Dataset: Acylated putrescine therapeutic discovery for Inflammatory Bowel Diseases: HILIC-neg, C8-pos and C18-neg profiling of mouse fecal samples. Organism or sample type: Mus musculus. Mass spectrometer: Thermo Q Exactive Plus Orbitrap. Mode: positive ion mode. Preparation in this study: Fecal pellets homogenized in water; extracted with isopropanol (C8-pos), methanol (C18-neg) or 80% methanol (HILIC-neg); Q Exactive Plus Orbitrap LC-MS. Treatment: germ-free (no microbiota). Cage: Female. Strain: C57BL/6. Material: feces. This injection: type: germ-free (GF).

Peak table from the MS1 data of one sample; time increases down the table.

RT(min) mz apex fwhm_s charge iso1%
4.72 381.340 4.1e5 7 - -
4.73 500.359 3.0e5 7 - -
4.74 666.451 5.7e5 6 2 72
4.74 645.466 3.0e5 4 2 77
4.74 623.452 2.3e5 5 2 82
4.74 672.416 2.1e5 3 - -
4.74 426.358 1.1e6 4 1 29
4.74 653.497 4.8e5 4 - -
4.75 421.340 2.2e5 7 - -
4.75 558.379 6.0e5 3 1 35
4.75 456.332 4.0e5 7 - -
4.75 467.279 3.6e5 5 1 47
4.75 584.395 3.0e5 4 1 34
4.75 423.308 2.3e5 3 - -
4.76 556.442 1.0e6 8 1 27
4.76 275.258 9.9e5 6 - -
4.76 472.364 8.8e5 7 1 28
4.76 689.963 6.5e5 5 2 76
4.76 569.340 5.6e5 3 1 30
4.76 511.286 4.9e5 3 1 45
4.76 644.494 3.3e5 4 1 36
4.76 560.416 2.8e5 6 1 29
4.76 530.348 2.5e5 2 1 31
4.76 533.267 2.2e5 3 - -
4.76 428.337 8.3e5 9 1 37
4.76 523.246 7.9e5 3 1 34
4.76 600.468 6.0e5 4 1 38
4.76 527.317 5.3e5 3 - -
4.76 336.311 9.9e5 6 - -
4.76 319.284 9.0e5 6 - -
4.76 363.310 6.8e5 7 1 25
4.76 372.292 2.2e5 4 - -
4.77 360.311 3.3e5 4 - -
4.77 292.284 2.4e5 6 - -
4.77 367.225 8.5e5 4 1 21
4.77 564.333 6.0e5 4 1 37
4.77 346.295 5.2e5 4 1 25
4.77 679.512 2.6e5 2 1 43
4.78 377.246 3.0e5 4 1 22
4.79 363.196 3.6e5 6 1 24
4.79 385.178 2.6e5 6 - -
4.79 286.274 8.3e5 5 - -
4.80 659.965 4.3e5 6 1 17
4.80 308.256 3.7e5 5 1 23
4.80 681.475 2.5e5 6 2 81
4.80 312.362 5.1e5 3 1 18
4.80 399.358 5.0e5 7 1 30
4.80 546.356 3.0e5 5 1 37
4.80 293.211 3.0e5 5 - -
4.81 615.437 8.4e5 6 2 66
4.81 711.976 5.7e5 6 1 39
4.81 527.385 4.4e5 8 2 53
4.81 593.424 1.0e6 6 2 69
4.81 412.305 2.1e5 7 - -
4.82 571.411 8.5e5 5 2 84
4.82 637.450 7.4e5 6 2 74
4.82 659.463 5.3e5 6 - -
4.82 712.478 4.3e5 5 2 52
4.83 408.293 3.0e5 4 - -
4.83 252.045 2.6e5 10 - -
4.84 572.415 2.2e5 5 - -
4.84 549.900 3.0e5 5 - -
4.84 358.332 1.1e6 4 1 26
4.85 549.398 4.1e5 6 - -
4.86 449.154 7.2e5 10 - -
4.86 410.374 4.6e5 4 - -
4.87 586.309 9.9e5 3 1 25
4.87 534.296 5.8e5 3 1 25
4.87 580.292 4.8e5 3 1 29
4.87 733.989 2.6e5 4 - -
4.87 402.216 2.1e5 7 - -
4.88 476.274 2.7e5 4 - -
4.88 362.245 2.7e5 4 - -
4.88 382.343 2.6e5 3 1 29
4.88 478.329 2.4e5 2 - -
4.88 314.342 1.0e6 4 1 26
4.88 696.502 2.4e5 6 2 60
4.88 607.421 2.3e5 7 2 66
4.89 408.345 9.2e5 6 1 28
4.89 585.408 3.1e5 4 - -
4.89 285.221 2.7e5 5 - -
4.91 674.487 3.5e5 6 2 70
4.91 288.922 2.7e5 52 - -
4.91 376.318 9.8e5 5 - -
4.92 695.472 5.2e5 7 2 77
4.92 404.266 2.7e5 3 - -
4.92 652.473 2.6e5 6 - -
4.93 421.273 1.3e6 8 - -
4.93 280.263 7.2e5 7 - -
4.93 314.269 3.6e5 6 1 27
4.93 340.253 3.3e5 7 - -
4.95 394.244 1.1e6 10 - -
4.95 718.984 6.3e5 6 2 95
4.95 701.514 4.5e5 3 - -
4.95 225.221 2.1e5 5 - -
4.95 507.225 9.2e5 6 - -
4.95 696.558 7.5e5 3 1 44
4.95 381.280 6.3e5 5 - -
4.95 600.934 6.2e5 7 - -
4.95 388.333 4.1e5 5 - -
4.95 269.211 3.4e5 4 - -
4.95 693.528 2.6e5 4 - -
4.96 334.295 8.9e5 3 - -
4.96 710.497 3.0e5 6 - -
4.96 359.316 3.0e5 86 - -
4.96 259.191 4.8e5 4 - -
4.96 374.363 4.5e5 4 - -
4.96 395.237 3.3e5 6 - -
4.96 241.180 3.3e5 3 - -
4.96 505.319 2.5e5 7 - -
4.96 717.547 1.1e6 3 - -
4.96 453.253 1.1e6 5 1 25
4.96 755.503 6.3e5 5 1 59
4.96 300.261 5.4e5 5 - -
4.96 319.263 4.4e5 4 - -
4.96 247.242 4.4e5 3 - -
4.96 273.206 4.2e5 4 - -
4.96 245.752 4.2e5 4 - -
4.96 403.305 3.8e5 6 - -
4.96 446.258 3.6e5 4 - -
4.96 415.322 3.1e5 4 - -
4.96 651.467 2.2e5 4 - -
4.96 283.227 2.1e5 2 - -
4.96 673.479 2.1e5 3 - -
4.97 403.284 1.3e6 3 1 30
4.97 526.431 1.1e6 10 1 31
4.97 430.390 6.7e5 4 1 28
4.97 521.240 6.1e5 5 - -
4.97 283.263 4.8e5 5 - -
4.97 774.604 4.7e5 5 - -
4.97 747.593 4.2e5 5 - -
4.97 243.159 4.0e5 3 - -
4.97 807.529 3.4e5 2 - -
4.97 710.998 3.3e5 3 - -
4.97 255.196 3.3e5 4 - -
4.97 229.143 3.2e5 4 - -
4.97 257.175 2.9e5 3 - -
4.97 369.301 2.8e5 3 - -
4.97 752.584 2.7e5 3 - -
4.97 395.296 2.7e5 5 - -
4.97 297.242 2.4e5 5 - -
4.97 400.314 2.4e5 6 - -
4.97 295.263 2.3e5 4 - -
4.97 319.300 2.2e5 7 - -
4.97 695.562 2.2e5 3 - -
4.97 461.358 2.2e5 5 - -
4.97 793.513 1.0e6 3 1 51
4.97 411.327 1.0e6 7 - -
4.97 666.471 7.4e5 5 2 100
4.97 416.318 7.3e5 5 - -
4.97 688.484 7.0e5 4 - -
4.97 749.593 6.2e5 5 - -
4.97 299.222 4.6e5 4 - -
4.97 399.249 3.5e5 4 - -
4.97 699.536 3.5e5 3 - -
4.97 761.512 3.4e5 5 - -
4.97 716.551 3.3e5 3 - -
4.97 384.347 3.2e5 4 - -
4.97 231.159 2.7e5 3 - -
4.97 378.295 2.7e5 6 - -
4.97 311.237 2.7e5 2 - -
4.97 435.288 2.4e5 4 - -
4.97 225.185 2.1e5 3 - -
4.98 622.445 1.1e6 5 1 36
4.98 644.458 8.9e5 6 1 42
4.98 421.314 4.8e5 4 - -
4.98 575.212 3.5e5 5 - -
4.98 504.344 3.3e5 6 - -
4.98 351.329 2.7e5 5 - -
4.98 430.333 2.4e5 7 - -
4.98 313.238 2.2e5 3 - -
4.98 570.458 5.9e5 3 - -
4.98 395.356 3.1e5 10 - -
4.98 658.510 2.9e5 9 - -
4.98 589.227 2.9e5 5 - -
4.98 444.313 2.9e5 5 - -
4.98 508.228 2.7e5 6 - -
4.98 246.223 2.5e5 3 - -
4.98 421.352 2.4e5 3 - -
4.98 221.190 2.2e5 5 - -
4.99 748.590 1.3e6 6 - -
4.99 287.237 1.2e6 4 1 24
4.99 504.316 9.3e5 7 - -
4.99 462.298 8.1e5 3 1 29
4.99 361.274 8.1e5 4 1 28
4.99 740.996 6.7e5 3 2 83
4.99 718.551 4.7e5 3 - -
4.99 1096.839 4.2e5 4 - -
4.99 571.461 3.8e5 1 - -
4.99 285.206 3.7e5 4 - -
4.99 422.276 3.6e5 8 - -
4.99 462.244 3.3e5 6 - -
4.99 622.947 1.1e6 5 - -
4.99 600.432 8.4e5 6 1 28
4.99 644.959 7.9e5 4 2 48
4.99 758.574 6.2e5 3 1 54
4.99 440.240 5.2e5 5 - -
4.99 410.326 4.8e5 6 - -
4.99 614.484 3.7e5 9 - -
4.99 667.474 3.4e5 5 - -
